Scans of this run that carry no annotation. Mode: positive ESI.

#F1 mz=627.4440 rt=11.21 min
{m=625.043 i=0.27 / m=624.367 i=0.24 / m=624.030 i=1.00 / m=621.426 i=0.18 / m=505.342 i=0.29 / m=496.827 i=0.18 / m=447.288 i=0.24}

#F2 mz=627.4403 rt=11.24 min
{m=625.392 i=0.21 / m=625.042 i=0.17 / m=624.381 i=0.31 / m=624.036 i=1.00 / m=563.383 i=0.18 / m=496.332 i=0.17}

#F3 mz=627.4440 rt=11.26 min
{m=625.387 i=0.38 / m=624.394 i=0.33 / m=624.038 i=1.00 / m=621.418 i=0.31 / m=563.377 i=0.28 / m=505.332 i=0.28 / m=447.286 i=0.26 / m=438.289 i=0.30 / m=409.265 i=0.36 / m=389.254 i=0.31}

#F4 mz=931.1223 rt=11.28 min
{m=931.120 i=1.00 / m=928.648 i=0.04 / m=824.554 i=0.03 / m=823.539 i=0.04 / m=765.505 i=0.04 / m=708.455 i=0.03 / m=707.464 i=0.04 / m=649.409 i=0.05 / m=533.336 i=0.04 / m=475.292 i=0.04}

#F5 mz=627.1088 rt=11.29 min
{m=625.388 i=0.16 / m=624.375 i=0.24 / m=624.034 i=1.00 / m=563.376 i=0.15}

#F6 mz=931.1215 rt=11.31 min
{m=931.120 i=1.00 / m=928.638 i=0.05 / m=765.500 i=0.04 / m=707.447 i=0.04 / m=649.409 i=0.05 / m=591.368 i=0.04 / m=533.331 i=0.04 / m=475.285 i=0.04 / m=200.121 i=0.04 / m=157.124 i=0.04}

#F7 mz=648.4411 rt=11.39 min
{m=648.440 i=1.00 / m=438.296 i=0.04 / m=409.276 i=0.06}

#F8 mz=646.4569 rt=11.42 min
{m=632.097 i=0.78 / m=621.423 i=0.70 / m=563.380 i=0.78 / m=496.321 i=0.93 / m=447.292 i=1.00 / m=438.288 i=0.77 / m=389.244 i=0.62 / m=186.122 i=0.60}

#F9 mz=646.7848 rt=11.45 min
{m=632.432 i=0.72 / m=621.430 i=0.80 / m=563.374 i=0.87 / m=467.310 i=0.76 / m=447.299 i=0.64 / m=438.292 i=0.81 / m=409.772 i=0.98 / m=409.266 i=0.65 / m=313.196 i=1.00 / m=215.145 i=0.69}

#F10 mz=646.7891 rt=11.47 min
{m=632.089 i=0.67 / m=621.419 i=0.50 / m=563.389 i=0.50 / m=505.336 i=0.64 / m=496.332 i=0.51 / m=447.293 i=1.00 / m=417.248 i=0.48 / m=409.274 i=0.66 / m=380.246 i=0.53 / m=351.726 i=0.60}

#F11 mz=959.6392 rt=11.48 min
{m=959.640 i=1.00 / m=957.654 i=0.04 / m=824.547 i=0.03 / m=823.541 i=0.04 / m=707.453 i=0.05 / m=649.398 i=0.04 / m=591.361 i=0.04 / m=533.331 i=0.04 / m=157.123 i=0.04 / m=87.044 i=0.05}

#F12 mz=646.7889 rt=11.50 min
{m=632.752 i=0.67 / m=632.418 i=0.83 / m=563.378 i=0.58 / m=539.348 i=0.63 / m=467.308 i=0.71 / m=447.298 i=1.00 / m=438.283 i=0.72 / m=409.267 i=0.99 / m=175.134 i=0.85 / m=117.090 i=0.71}

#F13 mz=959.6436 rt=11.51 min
{m=959.639 i=1.00 / m=957.666 i=0.05 / m=957.154 i=0.07 / m=823.538 i=0.03 / m=765.503 i=0.03 / m=707.465 i=0.04 / m=649.410 i=0.04 / m=591.380 i=0.04 / m=200.123 i=0.07 / m=117.091 i=0.03}

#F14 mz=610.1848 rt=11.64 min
{m=418.995 i=0.17 / m=357.069 i=0.17 / m=356.070 i=0.35 / m=355.070 i=1.00 / m=300.059 i=0.17 / m=299.061 i=0.58 / m=285.010 i=0.48 / m=239.095 i=0.62 / m=167.056 i=0.22 / m=149.045 i=0.21}

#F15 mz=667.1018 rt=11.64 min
{m=667.104 i=1.00 / m=481.304 i=0.07 / m=409.262 i=0.07 / m=215.148 i=0.08}

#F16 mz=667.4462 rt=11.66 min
{m=667.451 i=1.00 / m=652.106 i=0.02 / m=651.771 i=0.05 / m=651.424 i=0.04 / m=563.376 i=0.03 / m=533.333 i=0.02 / m=475.288 i=0.03 / m=447.299 i=0.03 / m=417.247 i=0.02 / m=394.240 i=0.03}

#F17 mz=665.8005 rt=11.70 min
{m=651.770 i=0.73 / m=651.440 i=1.00 / m=649.414 i=0.52 / m=621.414 i=0.43 / m=591.373 i=0.74 / m=510.332 i=0.54 / m=481.311 i=0.62 / m=467.308 i=0.46 / m=409.267 i=0.54 / m=389.249 i=0.50}

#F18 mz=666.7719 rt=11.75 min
{m=666.768 i=1.00 / m=651.763 i=0.06 / m=651.416 i=0.05 / m=505.336 i=0.05 / m=467.307 i=0.05 / m=452.286 i=0.07 / m=438.289 i=0.07 / m=409.270 i=0.05 / m=351.234 i=0.04 / m=157.102 i=0.05}

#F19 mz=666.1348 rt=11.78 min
{m=651.438 i=0.65 / m=621.417 i=0.73 / m=591.375 i=0.81 / m=551.329 i=0.92 / m=505.335 i=0.60 / m=481.317 i=0.86 / m=467.312 i=0.90 / m=438.296 i=1.00 / m=389.254 i=0.80 / m=175.132 i=0.65}

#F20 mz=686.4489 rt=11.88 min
{m=686.448 i=1.00 / m=683.434 i=0.03 / m=671.452 i=0.03 / m=671.112 i=0.12}

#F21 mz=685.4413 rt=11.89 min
{m=685.434 i=1.00 / m=683.438 i=0.11 / m=671.796 i=0.05 / m=671.451 i=0.07 / m=671.111 i=0.11 / m=670.779 i=0.15 / m=591.374 i=0.06 / m=539.344 i=0.05}

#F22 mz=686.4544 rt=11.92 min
{m=686.450 i=1.00 / m=683.439 i=0.03 / m=671.448 i=0.03 / m=671.113 i=0.05 / m=670.783 i=0.04 / m=591.374 i=0.03 / m=475.289 i=0.03 / m=452.290 i=0.02 / m=423.262 i=0.04 / m=417.249 i=0.03}

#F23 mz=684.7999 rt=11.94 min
{m=671.392 i=0.39 / m=670.784 i=1.00 / m=655.425 i=0.36 / m=591.367 i=0.41 / m=475.284 i=0.43 / m=467.309 i=0.40 / m=452.281 i=0.64 / m=417.240 i=0.44 / m=365.217 i=0.38 / m=135.002 i=0.41}

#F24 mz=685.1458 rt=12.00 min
{m=683.443 i=1.00 / m=679.458 i=0.57 / m=671.451 i=0.48 / m=671.104 i=0.99 / m=670.782 i=0.90 / m=621.416 i=0.63 / m=559.533 i=0.87 / m=475.295 i=0.68 / m=423.268 i=0.71 / m=409.264 i=0.62}

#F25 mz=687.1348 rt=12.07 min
{m=687.135 i=1.00 / m=685.429 i=0.09 / m=679.464 i=0.03 / m=525.361 i=0.02 / m=505.339 i=0.02 / m=467.306 i=0.04 / m=438.292 i=0.02 / m=380.246 i=0.02 / m=158.963 i=0.02 / m=134.999 i=0.02}

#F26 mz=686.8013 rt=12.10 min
{m=686.799 i=1.00 / m=679.453 i=0.03 / m=671.455 i=0.02 / m=622.419 i=0.02 / m=467.808 i=0.04 / m=467.309 i=0.02 / m=438.291 i=0.02 / m=429.297 i=0.02 / m=389.261 i=0.02 / m=380.245 i=0.03}

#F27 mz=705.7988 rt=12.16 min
{m=705.798 i=1.00 / m=690.804 i=0.04 / m=690.145 i=0.07 / m=687.132 i=0.04 / m=534.351 i=0.04 / m=533.328 i=0.04 / m=475.284 i=0.05 / m=452.291 i=0.05 / m=423.262 i=0.06 / m=417.244 i=0.08}

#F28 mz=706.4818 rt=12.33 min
{m=706.482 i=1.00 / m=621.417 i=0.03 / m=467.305 i=0.04 / m=447.283 i=0.03 / m=409.265 i=0.04 / m=117.088 i=0.03}

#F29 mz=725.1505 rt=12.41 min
{m=725.146 i=1.00 / m=709.803 i=0.06 / m=707.476 i=0.05 / m=706.820 i=0.08 / m=706.480 i=0.14 / m=706.146 i=0.15 / m=685.436 i=0.11 / m=475.288 i=0.05 / m=423.263 i=0.06}

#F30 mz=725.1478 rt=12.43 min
{m=725.146 i=1.00 / m=707.152 i=0.08 / m=706.142 i=0.14 / m=686.438 i=0.10 / m=685.442 i=0.07 / m=539.360 i=0.06 / m=481.304 i=0.08 / m=475.291 i=0.08 / m=423.269 i=0.12 / m=417.250 i=0.07}

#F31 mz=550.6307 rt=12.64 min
{m=550.630 i=1.00 / m=176.065 i=0.07}

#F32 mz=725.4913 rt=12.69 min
{m=725.494 i=1.00 / m=685.437 i=0.10 / m=176.063 i=0.05}

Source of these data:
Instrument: maXis
Preparation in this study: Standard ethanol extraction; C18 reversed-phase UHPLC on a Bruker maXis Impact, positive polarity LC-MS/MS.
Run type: standard
Method: C18 RP-UHPLC, positive, maXis Impact
Data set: GFOP - Food - Plate7 cheese
Keywords: Global FoodOmics Food cheese untargeted
